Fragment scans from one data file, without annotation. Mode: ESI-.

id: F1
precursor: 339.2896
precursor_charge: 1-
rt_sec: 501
mz: [57.975,170.003,183.012,184.018,197.026,198.034,239.075,312.242,339.292]
intensity: [7,4,100,12,7,4,2,4,5]

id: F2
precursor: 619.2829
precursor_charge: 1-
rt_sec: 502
mz: [78.958,83.049,96.968,127.039,152.994,241.011,281.246,303.231,315.051,619.289]
intensity: [69,63,15,22,100,51,49,63,12,13]

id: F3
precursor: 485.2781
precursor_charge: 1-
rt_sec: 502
mz: [53.919,80.964,100.933,115.920,116.927,147.083,255.232,256.237,469.255,485.282]
intensity: [3,4,13,38,51,3,3,4,3,100]

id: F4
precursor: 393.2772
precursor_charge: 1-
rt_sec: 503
mz: [74.024,80.964,87.007,96.959,111.055,280.302,292.302,321.326,349.318,350.323]
intensity: [4,7,5,5,23,13,17,5,100,10]

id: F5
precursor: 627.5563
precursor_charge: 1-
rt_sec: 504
mz: [61.987,78.958,269.249,270.253]
intensity: [2,2,100,11]

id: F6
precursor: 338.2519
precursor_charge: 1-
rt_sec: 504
mz: [57.974,58.995,86.006,170.002,183.012,184.018,197.026,294.282,311.244,338.254]
intensity: [28,7,6,5,100,12,6,5,13,51]

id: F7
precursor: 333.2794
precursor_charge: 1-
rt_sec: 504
mz: [59.013,79.956,80.964,96.959,114.948,116.927,158.938,292.264,301.016,333.281]
intensity: [5,4,16,2,1,1,2,1,1,100]

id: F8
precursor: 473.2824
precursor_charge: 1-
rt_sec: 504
mz: [78.958,79.956,80.964,96.959,106.980,124.006,205.158,267.113,457.246,473.286]
intensity: [5,26,24,3,12,7,11,6,5,100]

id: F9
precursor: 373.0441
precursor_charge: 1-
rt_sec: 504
mz: [72.992,74.990,79.956,91.021,93.000,208.977,225.005,357.012,358.015,358.989]
intensity: [37,18,21,100,9,11,41,62,10,27]

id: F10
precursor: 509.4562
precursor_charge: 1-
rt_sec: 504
mz: [78.958,152.995,281.246,282.251,447.457,448.464,465.470,491.445,492.452,509.457]
intensity: [41,10,49,7,52,10,23,66,12,100]

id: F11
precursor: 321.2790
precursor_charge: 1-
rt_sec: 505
mz: [59.013,78.958,79.956,80.964,96.959,110.036,209.093,293.286,321.277]
intensity: [1,20,1,4,16,2,3,1,100]

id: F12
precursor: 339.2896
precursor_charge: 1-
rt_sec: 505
mz: [170.003,183.012,184.019,197.026,198.033,239.075,339.292]
intensity: [5,100,11,7,4,2,5]

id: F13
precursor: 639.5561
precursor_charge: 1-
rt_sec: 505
mz: [59.013,78.958,80.964,83.049,96.959,255.232,281.246,282.251,283.109,301.022]
intensity: [3,9,3,4,3,4,100,10,3,9]

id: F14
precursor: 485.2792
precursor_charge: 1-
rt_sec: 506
mz: [53.919,62.963,80.964,100.933,115.920,116.927,147.083,255.231,256.237,485.281]
intensity: [3,2,5,9,28,34,3,3,4,100]

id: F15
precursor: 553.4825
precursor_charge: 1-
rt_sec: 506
mz: [78.958,79.956,80.964,255.232,256.236,279.232,297.245,298.247,315.255,553.490]
intensity: [5,5,7,100,8,6,68,7,13,5]

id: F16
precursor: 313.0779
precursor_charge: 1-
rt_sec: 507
mz: [74.989,91.021,92.020,93.000,183.011,267.267,297.047]
intensity: [18,100,2,7,1,2,2]

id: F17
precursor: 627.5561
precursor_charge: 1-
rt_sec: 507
mz: [61.987,78.958,269.249,270.253]
intensity: [1,1,100,10]

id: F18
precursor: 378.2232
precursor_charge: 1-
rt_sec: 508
mz: [78.958,79.956,80.964,95.933,96.959,124.006,225.222,295.263,335.334,351.324]
intensity: [43,33,79,32,100,14,21,21,23,89]

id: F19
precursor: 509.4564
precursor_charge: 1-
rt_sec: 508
mz: [78.958,152.994,281.246,282.251,447.457,448.464,465.471,491.445,492.453,509.457]
intensity: [33,11,42,5,38,6,12,78,15,100]

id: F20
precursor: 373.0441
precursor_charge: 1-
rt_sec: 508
mz: [72.992,74.990,79.956,91.021,93.000,208.977,225.005,357.012,358.013,358.990]
intensity: [31,19,21,100,10,18,62,80,12,30]

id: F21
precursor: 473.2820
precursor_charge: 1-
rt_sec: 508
mz: [78.958,79.956,80.964,96.959,106.980,124.006,205.158,267.113,457.255,473.286]
intensity: [6,32,30,7,11,8,12,8,4,100]

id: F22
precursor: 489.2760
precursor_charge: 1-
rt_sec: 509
mz: [78.958,79.956,80.964,96.959,118.064,164.071,205.158,283.109,284.114,411.335]
intensity: [9,4,11,4,5,5,5,100,7,4]

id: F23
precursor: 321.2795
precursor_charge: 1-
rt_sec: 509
mz: [78.958,79.956,80.964,82.960,96.959,110.036,209.095,293.286,301.027,321.277]
intensity: [31,3,6,1,24,2,4,1,2,100]

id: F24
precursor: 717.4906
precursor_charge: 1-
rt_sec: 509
mz: [59.013,78.958,96.959,152.995,253.217,255.232,279.232,281.247,282.252,283.262]
intensity: [40,100,28,28,18,18,18,63,17,20]

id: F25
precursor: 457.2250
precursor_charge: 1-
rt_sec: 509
mz: [61.987,79.956,80.964,83.049,99.925,100.933,115.920,116.919,116.927,172.953]
intensity: [5,4,11,5,5,34,100,4,7,4]

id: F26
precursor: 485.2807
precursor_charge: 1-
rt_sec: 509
mz: [53.919,62.963,80.964,100.933,115.920,116.927,255.232,256.237,469.255,485.282]
intensity: [3,2,4,4,15,18,2,3,3,100]

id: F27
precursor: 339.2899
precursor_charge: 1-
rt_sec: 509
mz: [170.003,183.012,184.019,197.026,198.033,239.075,295.302,339.292]
intensity: [5,100,12,6,4,3,3,14]

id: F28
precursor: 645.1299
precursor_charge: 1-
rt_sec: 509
mz: [61.987,78.958,79.956,80.964,96.959,109.065,152.995,281.246,283.262,329.249]
intensity: [12,100,13,13,14,17,22,17,12,12]

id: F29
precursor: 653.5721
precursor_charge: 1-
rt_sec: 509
mz: [78.958,79.956,80.964,83.049,255.232,269.250,285.124,295.264,296.269,447.132]
intensity: [59,4,4,5,3,10,4,100,11,5]

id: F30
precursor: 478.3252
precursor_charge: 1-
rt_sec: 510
mz: [78.958,79.956,80.964,96.959,179.038,196.038,281.246,282.252,283.261,431.322]
intensity: [10,8,100,10,19,6,57,6,3,3]

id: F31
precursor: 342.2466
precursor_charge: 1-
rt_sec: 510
mz: [59.013,72.992,75.007,76.011,83.049,185.008,186.009,283.262,284.267,297.278]
intensity: [2,2,100,5,5,2,2,81,28,2]

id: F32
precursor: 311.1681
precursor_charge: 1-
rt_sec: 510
mz: [96.959,170.003,183.012,184.019,197.026,198.033,216.009,311.167]
intensity: [1,1,19,4,1,1,1,100]

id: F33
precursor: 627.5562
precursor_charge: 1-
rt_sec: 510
mz: [269.249,270.253]
intensity: [100,10]

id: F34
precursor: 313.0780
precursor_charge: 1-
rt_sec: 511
mz: [74.989,75.008,91.021,92.020,93.000,183.012,184.015,185.006,255.232,267.268]
intensity: [18,3,100,2,10,7,8,3,2,11]

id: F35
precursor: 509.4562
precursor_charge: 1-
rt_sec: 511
mz: [78.958,80.964,152.995,281.247,282.251,447.458,465.472,491.446,492.453,509.457]
intensity: [35,6,11,46,7,32,13,78,14,100]

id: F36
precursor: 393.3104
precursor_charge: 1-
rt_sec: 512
mz: [72.008,80.964,111.055,123.055,280.302,292.301,321.327,347.308,349.324,350.324]
intensity: [3,3,25,4,11,16,7,3,100,12]

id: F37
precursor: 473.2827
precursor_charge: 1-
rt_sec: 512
mz: [78.958,79.956,80.964,96.959,106.980,124.006,205.158,267.114,457.247,473.286]
intensity: [4,40,37,14,14,9,12,7,5,100]

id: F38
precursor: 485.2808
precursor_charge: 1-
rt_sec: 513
mz: [53.919,62.963,80.964,100.932,115.920,116.927,255.232,256.238,469.253,485.282]
intensity: [3,2,4,5,13,17,2,3,3,100]

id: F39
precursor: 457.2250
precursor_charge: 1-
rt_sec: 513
mz: [79.956,80.964,83.049,99.925,100.933,115.920,116.919,116.927,152.994,221.154]
intensity: [5,11,7,5,31,100,5,7,5,5]

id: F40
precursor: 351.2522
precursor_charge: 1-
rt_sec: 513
mz: [57.033,59.013,80.964,87.007,96.959,269.248,270.253,306.910,307.302,308.305]
intensity: [5,15,6,4,6,80,7,3,100,9]

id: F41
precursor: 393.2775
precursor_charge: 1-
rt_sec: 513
mz: [74.024,80.964,87.007,96.959,111.055,280.303,292.301,321.327,349.318,350.323]
intensity: [4,5,5,4,28,13,20,8,100,11]

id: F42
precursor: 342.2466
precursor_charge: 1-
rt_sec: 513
mz: [72.992,75.008,83.049,87.007,185.006,265.253,280.267,283.262,284.268,311.297]
intensity: [2,38,4,2,1,2,1,100,32,2]

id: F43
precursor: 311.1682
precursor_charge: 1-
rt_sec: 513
mz: [96.959,170.003,183.012,184.019,197.026,198.034,216.009,311.167]
intensity: [1,1,19,4,1,1,1,100]

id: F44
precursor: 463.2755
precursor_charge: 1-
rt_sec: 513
mz: [74.023,78.958,96.959,111.055,140.011,196.036,281.248,349.320,381.312,393.314]
intensity: [26,48,100,8,18,20,35,54,12,42]

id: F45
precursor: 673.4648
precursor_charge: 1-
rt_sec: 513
mz: [59.013,61.987,78.958,91.021,96.959,223.029,226.997,255.232,269.249,283.262]
intensity: [5,17,100,6,5,21,26,8,6,4]

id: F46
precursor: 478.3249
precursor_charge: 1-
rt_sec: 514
mz: [59.013,78.958,79.956,80.964,96.959,179.038,196.038,281.246,282.251,431.325]
intensity: [27,9,9,100,11,25,7,52,5,4]

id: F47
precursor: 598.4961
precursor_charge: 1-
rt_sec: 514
mz: [61.987,78.958,79.956,80.964,96.968,152.994,226.996,241.011,283.262,315.050]
intensity: [15,100,7,8,8,49,26,24,67,10]

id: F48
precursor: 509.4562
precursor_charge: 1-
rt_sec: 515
mz: [78.958,152.995,281.247,282.252,447.458,448.456,465.472,491.446,492.454,509.457]
intensity: [36,12,52,7,42,8,14,81,15,100]

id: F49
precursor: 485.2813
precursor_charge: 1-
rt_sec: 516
mz: [53.919,78.958,80.964,115.920,116.927,220.168,255.232,256.238,469.255,485.282]
intensity: [3,2,4,6,7,3,3,4,3,100]

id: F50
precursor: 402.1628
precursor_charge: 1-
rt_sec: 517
mz: [79.956,80.964,99.925,115.920,116.927,118.898,134.893,135.901,366.186,402.165]
intensity: [13,50,100,22,22,87,14,44,45,47]

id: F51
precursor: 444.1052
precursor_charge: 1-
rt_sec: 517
mz: [78.958,79.956,80.964,83.049,106.980,160.841,400.285,401.293,409.137,444.102]
intensity: [8,30,48,2,3,100,47,4,2,15]

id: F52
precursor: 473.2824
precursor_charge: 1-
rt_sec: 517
mz: [78.958,79.956,80.964,96.959,106.980,124.007,205.158,267.114,457.247,473.286]
intensity: [5,48,40,9,17,11,10,5,4,100]

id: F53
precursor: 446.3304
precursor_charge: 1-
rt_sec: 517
mz: [79.956,80.964,106.979,124.006,150.067,162.837,163.076,179.107,225.006,432.359]
intensity: [48,28,25,15,28,100,50,6,6,10]

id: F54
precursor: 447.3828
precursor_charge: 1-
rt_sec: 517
mz: [79.956,80.964,150.067,162.837,163.076,164.834,179.107,225.005,432.363,447.386]
intensity: [24,22,100,33,35,37,24,14,32,89]

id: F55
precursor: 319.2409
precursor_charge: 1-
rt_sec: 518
mz: [63.962,64.952,78.958,79.956,80.964,96.959,106.980,107.049,122.036,301.291]
intensity: [17,6,6,39,100,10,7,7,20,16]

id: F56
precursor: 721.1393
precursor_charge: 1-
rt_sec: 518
mz: [59.013,78.958,79.956,80.964,152.995,255.232,281.246,283.262,284.268,301.011]
intensity: [53,89,22,23,33,27,34,100,25,22]

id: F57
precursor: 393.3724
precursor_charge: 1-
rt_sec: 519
mz: [74.023,78.958,80.964,87.007,111.055,280.301,292.301,321.328,349.323,350.324]
intensity: [12,6,4,8,26,10,17,6,100,10]

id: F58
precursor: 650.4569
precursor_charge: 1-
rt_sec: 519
mz: [78.958,80.964,99.925,100.925,115.920,116.927,283.262,366.187,367.190,367.355]
intensity: [8,38,100,5,5,5,40,56,11,5]

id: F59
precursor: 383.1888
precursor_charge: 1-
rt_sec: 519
mz: [74.024,84.938,99.925,100.933,115.920,116.927,117.927,337.349,371.187,383.186]
intensity: [4,8,52,13,22,100,4,6,4,32]

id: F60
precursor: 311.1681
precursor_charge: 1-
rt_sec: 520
mz: [170.003,183.012,184.019,197.026,198.034,216.009,283.262,311.167]
intensity: [1,20,5,1,1,1,1,100]

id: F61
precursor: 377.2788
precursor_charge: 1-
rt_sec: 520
mz: [78.958,79.956,80.964,96.959,226.998,228.993,267.268,293.286,315.303,333.314]
intensity: [15,5,5,100,3,2,2,2,2,10]

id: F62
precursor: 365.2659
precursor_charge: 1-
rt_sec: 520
mz: [59.013,78.958,80.964,96.959,267.268,283.262,284.268,293.285,321.315,322.317]
intensity: [35,5,3,6,17,100,8,6,17,2]

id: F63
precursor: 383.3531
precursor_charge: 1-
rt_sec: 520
mz: [83.049,84.938,99.925,100.933,115.920,116.927,117.927,337.348,371.186,383.355]
intensity: [5,6,53,13,25,100,5,9,4,24]

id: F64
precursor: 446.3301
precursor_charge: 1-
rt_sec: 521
mz: [79.956,80.964,106.980,124.006,150.067,162.837,163.076,223.026,225.006,446.331]
intensity: [15,10,8,5,2,46,5,1,2,100]

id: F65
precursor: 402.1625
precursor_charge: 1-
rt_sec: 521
mz: [59.013,79.956,80.964,99.925,115.920,116.927,118.898,135.901,366.186,402.166]
intensity: [38,15,49,100,20,21,86,40,43,43]

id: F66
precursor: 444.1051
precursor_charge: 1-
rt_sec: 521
mz: [78.958,79.956,80.964,106.980,126.879,160.841,400.286,401.293,409.139,444.103]
intensity: [5,18,26,2,1,100,30,2,3,14]

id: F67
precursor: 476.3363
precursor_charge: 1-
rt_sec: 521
mz: [59.013,78.958,79.956,80.964,96.959,149.059,221.086,235.101,385.343,432.342]
intensity: [22,44,68,72,47,24,27,36,100,62]

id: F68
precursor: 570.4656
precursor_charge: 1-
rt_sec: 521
mz: [78.958,79.956,80.964,83.049,96.959,152.995,255.233,283.262,284.268,285.268]
intensity: [30,78,100,19,82,28,16,35,56,32]

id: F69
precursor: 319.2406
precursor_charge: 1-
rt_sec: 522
mz: [59.013,63.962,64.969,79.956,80.964,96.959,139.089,155.005,255.232,301.011]
intensity: [6,24,5,43,100,11,5,5,6,8]

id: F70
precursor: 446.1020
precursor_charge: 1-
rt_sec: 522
mz: [79.956,80.964,106.980,107.049,124.006,160.841,162.837,281.282,401.293,446.100]
intensity: [24,25,12,4,7,7,100,5,4,15]

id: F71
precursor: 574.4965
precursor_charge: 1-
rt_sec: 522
mz: [59.013,61.987,78.958,79.956,80.964,96.959,217.210,233.156,234.156,333.209]
intensity: [15,14,35,59,100,57,14,17,16,22]

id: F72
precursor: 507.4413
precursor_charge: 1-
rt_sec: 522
mz: [78.958,80.964,152.995,279.232,280.236,283.262,310.285,445.442,463.452,489.428]
intensity: [73,18,45,100,12,28,19,43,43,39]

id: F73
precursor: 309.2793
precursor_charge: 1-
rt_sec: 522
mz: [96.959,309.278]
intensity: [2,100]

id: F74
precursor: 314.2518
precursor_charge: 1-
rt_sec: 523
mz: [59.013,74.990,83.049,91.021,92.019,93.000,187.134,267.268,268.270,314.248]
intensity: [11,21,39,100,15,11,21,11,7,84]

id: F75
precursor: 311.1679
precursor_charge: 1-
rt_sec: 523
mz: [79.957,96.959,98.955,170.003,183.012,184.019,197.027,198.034,311.167]
intensity: [1,1,1,1,19,4,1,1,100]

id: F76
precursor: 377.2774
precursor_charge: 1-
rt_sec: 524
mz: [61.987,78.958,79.956,80.964,82.960,96.959,124.006,226.997,228.992,333.315]
intensity: [2,19,6,6,1,100,2,5,3,4]

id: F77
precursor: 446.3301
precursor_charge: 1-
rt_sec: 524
mz: [79.956,80.964,96.959,106.980,124.006,162.837,163.076,223.026,225.006,446.332]
intensity: [15,10,1,8,5,45,2,2,3,100]

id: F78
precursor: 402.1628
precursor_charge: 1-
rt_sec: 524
mz: [80.964,99.925,115.920,116.927,118.898,119.906,134.893,135.901,366.186,402.166]
intensity: [37,100,19,20,83,9,13,45,41,42]

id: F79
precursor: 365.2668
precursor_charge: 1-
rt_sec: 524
mz: [59.013,283.263,283.293,284.268,365.267]
intensity: [21,100,2,9,1]

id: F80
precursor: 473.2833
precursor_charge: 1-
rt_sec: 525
mz: [59.013,78.958,79.956,80.964,96.959,106.980,152.995,205.158,309.278,473.287]
intensity: [17,15,22,16,7,9,10,10,17,100]

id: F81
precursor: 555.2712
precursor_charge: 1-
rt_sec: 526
mz: [59.013,78.958,96.959,152.995,174.991,217.001,224.070,255.232,256.237,327.232]
intensity: [71,39,9,35,22,100,9,83,23,7]

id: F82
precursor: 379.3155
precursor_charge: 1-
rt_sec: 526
mz: [59.013,78.958,96.959,157.035,201.026,202.027,203.023,283.263,297.152,379.318]
intensity: [39,3,5,2,17,5,7,4,4,100]

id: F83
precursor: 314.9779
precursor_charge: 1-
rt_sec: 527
mz: [59.013,60.016,78.958,96.959,188.879,188.985,232.975,233.979,255.232]
intensity: [100,2,2,1,1,13,16,1,3]

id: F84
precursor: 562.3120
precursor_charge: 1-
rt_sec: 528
mz: [59.013,78.958,140.011,143.071,152.995,196.038,255.232,283.262,284.268,480.305]
intensity: [7,24,7,4,10,13,4,100,13,5]

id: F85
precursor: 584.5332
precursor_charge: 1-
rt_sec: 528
mz: [59.013,78.958,96.968,152.995,224.070,241.012,269.250,283.264,284.268,285.269]
intensity: [62,100,13,60,20,19,30,16,15,15]

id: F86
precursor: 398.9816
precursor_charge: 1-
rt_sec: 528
mz: [59.013,78.958,99.925,141.015,141.935,190.985,207.953,234.977,301.022,339.198]
intensity: [100,9,4,16,3,3,3,19,2,3]

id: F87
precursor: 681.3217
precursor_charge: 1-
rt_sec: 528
mz: [59.013,78.958,96.968,152.995,241.011,281.246,283.262,284.268,315.047,599.319]
intensity: [16,87,8,100,36,6,85,11,14,23]

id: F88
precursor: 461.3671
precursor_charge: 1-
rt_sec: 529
mz: [59.013,78.958,134.046,140.011,152.995,196.038,255.232,265.254,279.232,283.263]
intensity: [49,100,14,39,24,41,38,23,8,21]

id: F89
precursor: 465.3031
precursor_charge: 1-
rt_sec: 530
mz: [59.013,78.958,96.959,140.011,152.995,168.042,196.038,269.249,283.263,465.309]
intensity: [7,63,100,17,8,4,8,13,10,58]

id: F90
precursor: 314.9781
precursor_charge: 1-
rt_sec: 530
mz: [59.013,60.016,78.958,96.968,188.986,232.976,255.232,272.933]
intensity: [100,2,6,2,11,15,5,2]

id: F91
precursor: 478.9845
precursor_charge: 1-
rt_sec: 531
mz: [59.013,78.958,96.959,140.011,152.994,196.038,232.976,281.246,282.251,283.263]
intensity: [35,36,9,7,8,13,21,100,22,8]

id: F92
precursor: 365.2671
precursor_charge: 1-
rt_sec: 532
mz: [59.013,78.958,96.959,96.968,134.046,152.995,200.954,201.026,283.262,284.268]
intensity: [39,18,3,3,2,2,9,4,100,9]

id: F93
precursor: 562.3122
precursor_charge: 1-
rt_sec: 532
mz: [59.013,78.958,140.011,143.071,152.994,196.039,214.049,283.262,284.269,480.305]
intensity: [8,42,7,5,13,13,5,100,14,5]

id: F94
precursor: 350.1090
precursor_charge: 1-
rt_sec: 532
mz: [59.013,78.958,80.964,87.007,96.959,96.968,98.060,170.046,186.865,208.919]
intensity: [10,34,8,100,8,8,15,8,19,6]

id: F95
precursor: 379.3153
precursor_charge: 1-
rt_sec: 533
mz: [59.013,78.958,96.959,96.968,116.927,134.046,152.995,158.938,214.895,379.318]
intensity: [4,8,2,1,2,2,2,1,1,100]

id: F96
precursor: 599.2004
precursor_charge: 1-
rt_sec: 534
mz: [78.958,87.008,96.968,152.995,223.001,241.011,283.262,284.268,315.045,419.255]
intensity: [39,9,9,77,4,41,100,8,16,3]

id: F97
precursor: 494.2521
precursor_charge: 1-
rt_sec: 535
mz: [59.012,78.958,96.968,134.046,152.994,171.007,253.217,267.230,269.248,407.222]
intensity: [7,52,6,3,100,3,3,5,12,5]

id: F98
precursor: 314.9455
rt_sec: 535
mz: [59.013,61.987,78.958,91.021,96.968,116.927,188.879,188.985,232.975,255.231]
intensity: [100,2,11,2,5,3,2,12,16,5]

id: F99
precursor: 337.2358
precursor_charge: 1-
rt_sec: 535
mz: [59.013,78.958,96.959,96.968,116.927,134.046,194.938,255.232,256.236,280.863]
intensity: [39,32,10,11,7,8,10,100,7,12]

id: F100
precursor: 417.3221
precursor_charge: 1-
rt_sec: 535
mz: [59.013,61.987,78.958,96.968,116.927,134.046,162.838,196.893,255.233,301.011]
intensity: [100,7,40,6,8,9,10,6,10,5]

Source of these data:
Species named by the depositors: Rattus norvegicus
MS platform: Thermo Q Exactive HF-X Orbitrap
Preparation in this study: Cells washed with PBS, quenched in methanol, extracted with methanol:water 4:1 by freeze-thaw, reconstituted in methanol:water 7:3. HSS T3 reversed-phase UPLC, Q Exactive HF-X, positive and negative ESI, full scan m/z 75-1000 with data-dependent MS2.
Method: negative ion mode, reversed phase HSS T3
Sample: chromatography: Reversed phase; ACQUITY UPLC HSS T3 (100 x 2.1mm,1.8um); material: Rat H9C2 cell line
Dataset: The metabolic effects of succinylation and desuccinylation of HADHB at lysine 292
